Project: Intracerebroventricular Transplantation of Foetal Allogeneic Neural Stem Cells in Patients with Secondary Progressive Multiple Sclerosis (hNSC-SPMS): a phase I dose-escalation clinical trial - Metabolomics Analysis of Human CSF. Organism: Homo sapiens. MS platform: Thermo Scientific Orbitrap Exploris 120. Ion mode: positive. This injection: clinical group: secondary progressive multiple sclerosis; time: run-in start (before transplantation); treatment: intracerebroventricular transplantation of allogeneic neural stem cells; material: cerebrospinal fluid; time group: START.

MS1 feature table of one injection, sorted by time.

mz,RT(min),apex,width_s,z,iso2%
201.9910,1.93,7.6e4,3,-,-
139.9633,1.93,7.1e4,1,-,-
130.0500,1.93,6.4e4,11,-,-
187.1329,1.93,5.1e4,3,-,-
168.0550,1.94,7.1e5,1,-,-
177.0398,1.94,7.0e5,1,-,-
150.0445,1.94,5.2e5,1,-,-
169.0347,1.94,4.5e5,1,-,-
166.1121,1.94,2.9e5,1,-,-
361.2222,1.94,2.5e5,16,-,-
279.1202,1.94,1.9e5,1,-,-
593.1580,1.94,1.7e5,18,-,-
207.0867,1.94,1.6e5,1,-,-
524.3714,1.94,1.5e5,9,1,-
174.0400,1.94,1.2e5,1,-,-
331.2169,1.94,9.6e4,1,-,-
213.0758,1.94,6.4e4,5,-,-
178.0394,1.94,6.3e4,1,-,-
274.1649,1.94,6.3e4,2,-,-
160.0968,1.94,4.9e4,5,-,-
487.1096,1.94,4.6e4,14,-,-
186.1488,1.94,4.2e4,2,-,-
331.2093,1.94,2.4e5,1,-,-
269.1387,1.94,7.7e4,6,-,-
174.9534,1.94,6.9e4,8,-,-
184.0968,1.94,6.0e4,2,-,-
145.9792,1.94,5.4e4,11,-,-
251.2006,1.94,4.3e4,13,-,-
243.1955,1.94,4.3e4,4,-,-
197.1171,1.94,4.1e4,3,-,-
371.2404,1.95,2.3e5,1,-,-
349.2585,1.95,1.8e5,1,-,-
295.2267,1.95,1.1e5,1,-,-
313.2375,1.95,1.1e5,2,-,-
110.5188,1.95,1.1e5,11,-,-
331.2479,1.95,9.3e4,1,-,-
89.0598,1.95,9.0e4,1,-,-
251.1251,1.95,8.7e4,3,-,-
303.0584,1.95,6.1e4,5,-,-
281.1358,1.95,5.3e4,5,-,-
669.1751,1.95,4.6e4,6,-,-
369.3516,1.95,4.5e4,12,-,-
107.0705,1.95,2.0e5,1,-,-
227.1754,1.95,1.2e5,1,-,-
207.0991,1.95,8.8e4,3,-,-
247.2268,1.95,7.8e4,1,-,-
594.1584,1.95,7.7e4,17,-,-
365.1935,1.95,6.1e4,14,-,-
668.1776,1.95,5.4e4,13,-,-
171.1015,1.95,5.1e4,2,-,-
177.1274,1.96,5.6e5,1,-,-
345.2272,1.96,1.6e5,1,-,-
159.1168,1.96,1.5e5,1,-,-
230.1750,1.96,1.3e5,2,-,-
105.9537,1.96,8.6e4,11,-,-
257.1363,1.96,7.2e4,2,-,-
704.2118,1.96,6.3e4,9,-,-
101.0963,1.96,5.6e4,5,-,-
293.1359,1.96,5.5e4,6,-,-
595.1557,1.96,5.2e4,14,-,-
367.2092,1.96,3.5e5,2,1,-
207.1591,1.96,2.4e5,1,-,-
327.2167,1.96,2.3e5,1,-,-
123.9645,1.96,2.1e5,12,-,-
68.9935,1.96,9.1e4,12,-,-
215.1279,1.96,7.9e4,1,-,-
267.1201,1.96,7.5e4,4,-,-
237.1096,1.96,6.8e4,2,-,-
291.1955,1.96,6.2e4,1,-,-
235.2057,1.96,4.1e4,4,-,-
251.1617,1.97,3.0e5,1,-,-
103.9556,1.97,1.5e5,15,-,-
112.5279,1.97,7.9e4,7,-,-
283.1515,1.97,7.5e4,2,-,-
211.1693,1.97,7.3e4,1,-,-
112.5197,1.97,7.1e4,2,-,-
307.1516,1.97,5.6e4,7,-,-
109.5242,1.97,4.3e4,8,-,-
611.1688,1.97,4.2e4,7,-,-
110.5219,1.97,6.2e5,15,-,-
223.1303,1.97,8.2e4,2,-,-
703.2147,1.97,6.6e4,10,-,-
480.1574,1.97,6.0e4,9,-,-
152.1070,1.97,6.0e4,2,-,-
183.1379,1.97,5.4e4,11,-,-
379.1728,1.97,4.0e4,5,-,-
109.0226,1.98,4.1e5,15,-,-
363.2167,1.98,3.5e5,1,-,-
233.0784,1.98,3.4e5,1,-,-
426.2181,1.98,3.3e5,21,-,-
73.0468,1.98,3.1e5,1,-,-
91.0575,1.98,2.1e5,1,-,-
90.0085,1.98,1.4e5,3,-,-
131.0888,1.98,1.1e5,1,-,-
520.3401,1.98,8.5e4,2,-,-
153.1274,1.98,8.2e4,2,-,-
249.1096,1.98,7.7e4,4,-,-
245.2111,1.98,5.6e4,4,-,-
448.2906,1.98,4.5e4,5,-,-
351.1780,1.98,4.5e4,8,-,-
183.0781,1.98,3.7e5,1,-,-
179.0638,1.98,1.7e5,1,-,-
217.0811,1.98,1.2e5,1,-,-
129.1275,1.98,1.0e5,2,-,-
213.1849,1.98,6.0e4,3,-,-
494.8119,1.98,4.3e4,11,-,-
115.0730,1.98,3.4e5,2,-,-
230.2479,1.98,2.9e5,1,-,-
376.2022,1.98,2.1e5,1,-,-
139.0754,1.98,1.3e5,1,-,-
363.1778,1.98,5.8e4,5,-,-
522.1368,1.98,4.8e4,12,-,-
279.1571,1.98,4.8e4,10,-,-
121.9663,1.99,3.1e5,15,-,-
350.2228,1.99,2.8e5,1,-,-
702.2141,1.99,1.2e5,12,-,-
309.2037,1.99,6.9e4,4,-,-
225.1122,1.99,5.0e4,2,-,-
99.0806,1.99,1.3e5,1,-,-
295.1516,1.99,7.8e4,2,-,-
171.1014,1.99,6.9e4,1,-,-
323.1465,1.99,6.4e4,8,-,-
207.0175,1.99,6.3e4,13,-,-
241.1435,1.99,4.8e4,9,-,-
161.0961,2.00,4.8e5,1,-,-
229.2162,2.00,1.3e5,1,-,-
222.1464,2.00,1.3e5,1,-,-
272.2585,2.00,1.3e5,1,-,-
389.2510,2.00,1.0e5,1,-,-
200.1645,2.00,8.2e4,1,-,-
288.2533,2.00,7.7e4,1,-,-
179.1067,2.00,7.4e4,2,-,-
152.9949,2.00,7.2e4,14,-,-
281.1726,2.00,5.0e4,4,-,-
649.1245,2.00,4.6e4,8,-,-
405.2847,2.00,7.5e5,2,1,-
266.1727,2.00,5.1e5,1,-,-
151.1230,2.00,3.8e5,1,-,-
109.5218,2.00,2.2e5,16,-,-
99.0138,2.00,2.0e5,1,-,-
145.1335,2.00,2.0e5,1,-,-
315.1340,2.00,1.8e5,1,-,-
369.2636,2.00,1.5e5,1,-,-
132.5313,2.00,7.7e4,4,-,-
250.6189,2.00,7.2e4,1,-,-
709.1678,2.00,5.2e4,15,-,-
241.1799,2.00,4.7e4,5,-,-
181.1222,2.00,4.6e4,11,-,-
485.2255,2.00,4.6e4,1,-,-
300.2897,2.01,5.8e5,1,-,-
361.0796,2.01,5.3e5,1,-,-
422.3114,2.01,2.1e5,2,1,-
230.1056,2.01,8.1e4,1,-,-
221.1147,2.01,7.2e4,3,-,-
113.5175,2.01,4.5e4,4,-,-
305.1360,2.01,4.4e4,5,-,-
353.1572,2.01,4.2e4,1,-,-
630.1921,2.01,1.7e5,11,-,-
297.1671,2.02,1.4e5,2,-,-
590.2671,2.02,4.8e4,6,-,-
787.6047,2.02,4.6e4,11,-,-
758.5700,2.02,4.4e4,13,-,-
448.1172,2.02,4.1e4,7,-,-
145.0760,2.02,4.1e5,1,-,-
137.1074,2.02,1.0e5,2,-,-
408.0657,2.02,5.5e4,8,-,-
445.1856,2.02,4.8e4,2,-,-
467.1678,2.02,4.5e4,2,-,-
161.0812,2.02,3.5e5,1,-,-
397.3245,2.02,9.1e4,10,-,-
383.2406,2.02,5.8e4,2,-,-
185.1535,2.02,5.0e4,2,-,-
230.2478,2.03,2.0e5,1,-,-
199.1306,2.03,1.6e5,1,-,-
90.0084,2.03,1.2e5,3,-,-
453.1886,2.03,7.8e4,2,-,-
213.1418,2.03,1.9e5,9,-,-
119.0138,2.03,1.5e5,17,-,-
263.1254,2.03,1.3e5,2,-,-
595.2226,2.03,1.2e5,7,1,-
393.3302,2.03,1.0e5,7,-,-
491.0505,2.03,5.1e4,2,-,-
214.2530,2.03,5.0e4,2,-,-
562.1292,2.03,4.2e4,10,-,-
519.1391,2.04,5.1e5,17,1,-
279.0393,2.04,4.8e5,1,-,-
227.2006,2.04,2.5e5,1,-,-
267.1930,2.04,1.2e5,1,-,-
256.3000,2.04,9.0e4,1,-,-
205.0171,2.04,8.1e4,9,-,-
359.0285,2.04,5.3e4,5,-,-
321.1673,2.04,5.0e4,4,-,-
802.1588,2.04,4.8e4,8,-,-
415.0524,2.04,4.6e5,2,1,18
357.0493,2.04,2.0e5,2,-,-
258.2064,2.04,1.1e5,1,-,-
338.2667,2.04,9.5e4,2,-,-
215.1642,2.04,6.8e4,2,-,-
237.1460,2.04,6.6e4,4,-,-
799.6697,2.04,6.3e4,13,-,-
